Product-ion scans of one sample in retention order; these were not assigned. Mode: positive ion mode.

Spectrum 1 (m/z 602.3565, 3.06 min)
593.455 | 0.08
585.439 | 1.00
584.555 | 0.52
575.807 | 0.06
567.476 | 0.64
557.526 | 0.05
556.103 | 0.04
549.680 | 0.05
546.838 | 0.05
541.522 | 0.04
539.469 | 0.10
537.000 | 0.06
534.550 | 0.04
487.378 | 0.21
408.394 | 0.13
407.321 | 0.25
268.140 | 0.37
215.126 | 0.13

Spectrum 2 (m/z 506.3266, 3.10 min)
489.300 | 0.03
433.240 | 0.27
432.237 | 0.08
377.177 | 1.00
376.174 | 0.70
375.170 | 0.09
321.115 | 0.16
320.112 | 0.14
319.109 | 0.04
181.902 | 0.02
133.085 | 0.05
123.062 | 0.02
116.071 | 0.04
114.065 | 0.04

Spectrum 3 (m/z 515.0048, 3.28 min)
268.998 | 0.49
186.995 | 1.00
104.992 | 0.31

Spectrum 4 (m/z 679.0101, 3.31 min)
268.998 | 0.64
186.995 | 1.00
128.953 | 0.02
104.992 | 0.34

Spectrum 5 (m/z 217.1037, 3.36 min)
200.111 | 0.44
199.137 | 0.91
185.008 | 0.19
173.061 | 1.00
172.084 | 0.12
171.140 | 0.10
170.086 | 0.14
158.189 | 0.17
154.974 | 0.80
153.153 | 0.08
145.084 | 0.12
143.055 | 0.40
141.988 | 0.15
139.119 | 0.08
138.119 | 0.10
129.047 | 0.14
125.046 | 0.10
98.022 | 0.17

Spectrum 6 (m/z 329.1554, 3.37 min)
312.304 | 0.04
311.317 | 0.06
271.212 | 0.06
269.253 | 0.05
255.151 | 1.00
253.018 | 0.12
251.016 | 0.08
239.138 | 0.06
237.100 | 0.06
197.110 | 0.31
195.064 | 0.28
183.048 | 0.21
181.092 | 0.24
176.051 | 0.07
138.031 | 0.04
136.975 | 0.28
123.003 | 0.17
94.970 | 0.04

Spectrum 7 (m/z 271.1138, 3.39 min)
271.114 | 1.00
263.158 | 0.02
227.096 | 0.03
215.112 | 0.02
197.112 | 0.03
197.078 | 0.49
179.067 | 0.03
160.034 | 0.05
140.143 | 0.08
137.057 | 0.09
136.176 | 0.02
128.953 | 0.35
123.041 | 0.11

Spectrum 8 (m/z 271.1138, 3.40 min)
254.174 | 0.14
253.102 | 0.33
242.993 | 0.05
239.182 | 0.11
235.157 | 0.06
225.190 | 0.04
213.102 | 0.05
211.169 | 0.07
196.982 | 1.00
183.162 | 0.09
160.007 | 0.04
155.051 | 0.04
140.025 | 0.18
139.034 | 0.12
137.001 | 0.41
124.939 | 0.07
122.920 | 0.17
113.032 | 0.04

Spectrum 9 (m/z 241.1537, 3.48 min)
227.147 | 0.04
224.045 | 0.13
223.159 | 1.00
209.064 | 0.04
205.213 | 0.15
196.172 | 0.28
195.143 | 0.17
183.138 | 0.07
181.022 | 0.07
179.049 | 0.06
171.097 | 0.05
154.022 | 0.04
149.032 | 0.05
135.056 | 0.09
134.020 | 0.06
132.973 | 0.13
89.118 | 0.06
86.962 | 0.04

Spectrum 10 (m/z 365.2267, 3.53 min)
348.253 | 0.12
347.232 | 1.00
333.047 | 0.31
306.028 | 0.08
305.143 | 0.36
265.009 | 0.07
263.055 | 0.12
247.159 | 0.10
234.116 | 0.27
225.960 | 0.19
219.134 | 0.10
217.109 | 0.07
211.981 | 0.16
199.895 | 0.09
174.165 | 0.07
128.048 | 0.09
122.981 | 0.16
79.011 | 0.07

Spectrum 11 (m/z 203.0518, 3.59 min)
203.052 | 1.00
175.110 | 0.01
166.065 | 0.01
150.040 | 0.01
146.913 | 0.01
143.117 | 0.01
116.052 | 0.01
111.908 | 0.01

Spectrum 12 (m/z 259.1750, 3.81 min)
242.042 | 0.41
154.121 | 0.20
146.082 | 0.32
142.183 | 0.23
141.145 | 0.21
140.143 | 1.00
93.918 | 0.18

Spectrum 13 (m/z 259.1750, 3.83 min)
242.077 | 0.15
241.228 | 0.22
231.197 | 0.03
229.214 | 0.03
227.115 | 0.05
223.283 | 0.02
215.107 | 0.02
213.188 | 0.02
211.206 | 0.03
201.139 | 0.07
186.167 | 0.02
156.125 | 0.02
155.100 | 0.03
140.148 | 0.04
138.126 | 0.02
59.015 | 1.00

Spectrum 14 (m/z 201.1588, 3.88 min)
184.135 | 0.10
183.084 | 0.27
173.124 | 0.09
171.049 | 0.52
168.101 | 0.28
156.051 | 0.41
153.062 | 0.08
145.020 | 0.07
139.058 | 0.02
138.052 | 0.68
123.024 | 0.14
112.044 | 0.05
110.995 | 0.04
102.065 | 0.13
100.081 | 0.03
73.968 | 1.00
58.045 | 0.08
56.039 | 0.03

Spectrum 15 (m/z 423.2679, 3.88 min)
410.027 | 0.03
399.739 | 0.03
352.120 | 0.03
256.224 | 0.03
236.029 | 0.09
223.105 | 1.00
210.049 | 0.16
91.125 | 0.03

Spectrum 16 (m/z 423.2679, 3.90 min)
414.778 | 0.37
406.256 | 0.18
405.266 | 0.40
391.162 | 0.11
387.335 | 0.07
377.237 | 0.07
365.312 | 0.21
363.440 | 0.09
347.168 | 0.18
329.132 | 0.10
320.325 | 0.04
307.120 | 0.05
305.153 | 0.05
291.209 | 0.09
223.083 | 1.00
213.196 | 0.04
210.076 | 0.11
165.207 | 0.05

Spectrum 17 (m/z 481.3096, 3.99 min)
473.478 | 0.17
472.864 | 0.60
464.329 | 0.21
463.373 | 0.72
423.250 | 0.45
421.191 | 0.16
405.263 | 1.00
397.155 | 0.53
387.302 | 0.94
369.232 | 0.85
353.246 | 0.33
351.885 | 0.11
295.154 | 0.15
215.159 | 0.19
210.036 | 0.28
181.076 | 0.14
157.060 | 0.56
122.961 | 0.15

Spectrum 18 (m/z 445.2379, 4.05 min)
429.163 | 0.46
428.362 | 0.07
427.230 | 0.08
387.370 | 0.06
385.416 | 0.15
371.244 | 1.00
313.194 | 0.52
311.231 | 0.27
297.242 | 0.07
255.163 | 0.08
253.179 | 0.73
239.128 | 0.16
237.150 | 0.11
197.147 | 0.09
195.070 | 0.75
183.030 | 0.08
181.051 | 0.37
137.100 | 0.17

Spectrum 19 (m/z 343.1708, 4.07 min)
326.191 | 0.09
325.138 | 0.11
307.308 | 0.03
296.241 | 0.16
295.274 | 0.04
283.216 | 0.11
269.157 | 0.34
255.128 | 1.00
225.151 | 0.05
213.157 | 0.04
211.093 | 0.42
197.071 | 0.15
195.059 | 0.16
183.083 | 0.12
181.067 | 0.13
138.087 | 0.05
137.024 | 0.10
122.997 | 0.11

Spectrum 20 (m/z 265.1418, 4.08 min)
265.140 | 1.00
247.241 | 0.16
247.132 | 0.50
237.116 | 0.06
219.137 | 0.35
208.154 | 0.08
207.123 | 0.07
206.138 | 0.06
149.132 | 0.05
149.059 | 0.52
135.116 | 0.07
123.079 | 0.05
122.071 | 0.06
121.101 | 0.06
111.080 | 0.06
109.101 | 0.07
97.101 | 0.06
95.085 | 0.07

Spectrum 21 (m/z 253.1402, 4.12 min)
253.140 | 1.00
236.029 | 0.01
235.166 | 0.01
235.134 | 0.01
195.099 | 0.08
193.122 | 0.01
179.067 | 0.02
153.090 | 0.01
140.143 | 0.01
123.080 | 0.01
113.059 | 0.01

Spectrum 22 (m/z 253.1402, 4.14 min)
236.135 | 0.06
235.113 | 1.00
217.182 | 0.11
211.053 | 0.09
207.202 | 0.06
196.124 | 0.03
195.114 | 0.43
193.108 | 0.16
179.085 | 0.09
177.136 | 0.05
175.059 | 0.04
153.082 | 0.05
147.050 | 0.06
140.087 | 0.08
139.154 | 0.05
137.114 | 0.04
123.043 | 0.08
115.098 | 0.04

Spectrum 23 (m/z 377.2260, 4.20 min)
369.073 | 0.15
360.114 | 0.20
359.306 | 1.00
345.214 | 0.09
342.264 | 0.08
341.341 | 0.12
333.064 | 0.21
321.266 | 0.14
319.202 | 0.25
297.022 | 0.15
289.122 | 0.11
273.283 | 0.10
267.165 | 0.23
245.126 | 0.08
237.138 | 0.08
208.994 | 0.09
181.039 | 0.08
174.120 | 0.17

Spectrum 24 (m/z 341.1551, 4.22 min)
324.247 | 0.09
323.221 | 0.41
309.349 | 0.07
305.225 | 0.06
283.281 | 0.07
281.287 | 0.22
267.134 | 0.72
263.121 | 0.16
253.153 | 0.45
235.199 | 0.13
211.159 | 0.07
209.047 | 1.00
197.100 | 0.06
193.063 | 0.31
183.092 | 0.19
181.092 | 0.18
179.160 | 0.09
136.979 | 0.22

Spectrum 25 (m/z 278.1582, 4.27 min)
261.774 | 0.10
261.148 | 1.00
260.241 | 0.74
250.259 | 0.14
243.241 | 0.50
236.949 | 0.09
233.247 | 0.18
221.817 | 0.09
221.146 | 0.09
219.238 | 0.09
215.170 | 0.70
210.171 | 0.10
205.257 | 0.19
202.167 | 0.11
194.145 | 0.10
188.099 | 0.10
180.925 | 0.19
137.152 | 0.11

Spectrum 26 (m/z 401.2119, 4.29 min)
384.282 | 0.05
383.244 | 0.19
343.347 | 0.05
341.191 | 0.24
327.202 | 0.38
313.208 | 1.00
283.123 | 0.06
269.120 | 0.29
255.141 | 0.21
253.159 | 0.32
239.026 | 0.10
211.177 | 0.10
197.187 | 0.08
195.052 | 0.32
183.113 | 0.09
181.020 | 0.32
136.989 | 0.10
122.963 | 0.07

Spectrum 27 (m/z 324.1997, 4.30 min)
291.101 | 0.89
241.091 | 1.00

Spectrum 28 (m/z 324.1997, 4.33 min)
307.219 | 0.48
306.231 | 1.00
293.310 | 0.09
292.251 | 0.11
289.205 | 0.33
282.337 | 0.13
278.075 | 0.09
277.201 | 0.14
271.134 | 0.10
267.204 | 0.38
265.292 | 0.09
253.156 | 0.12
251.201 | 0.32
240.299 | 0.15
237.110 | 0.19
195.091 | 0.08
193.101 | 0.39
181.095 | 0.09

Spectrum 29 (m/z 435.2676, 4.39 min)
418.176 | 0.33
417.373 | 1.00
416.698 | 0.30
394.158 | 0.12
391.283 | 0.19
389.330 | 0.41
379.157 | 0.24
377.290 | 0.45
375.168 | 0.14
351.331 | 0.31
350.284 | 0.23
335.161 | 0.14
324.994 | 0.19
323.003 | 0.40
296.182 | 0.13
295.206 | 0.59
282.177 | 0.10
185.067 | 0.21

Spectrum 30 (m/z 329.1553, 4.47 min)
311.204 | 0.07
269.182 | 0.15
255.140 | 1.00
253.054 | 0.06
251.152 | 0.04
239.165 | 0.06
237.101 | 0.05
211.124 | 0.05
197.088 | 0.58
195.087 | 0.19
183.042 | 0.28
181.056 | 0.17
164.995 | 0.02
139.049 | 0.08
138.083 | 0.05
137.011 | 0.25
124.924 | 0.02
122.973 | 0.11

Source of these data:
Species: Homo sapiens
Instrument: LTQ Orbitrap Velos
Run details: method: lipidomics, positive mode; material: Calu-3 2B4 cells; time: 18 hours; treatment: mock infection
Dataset: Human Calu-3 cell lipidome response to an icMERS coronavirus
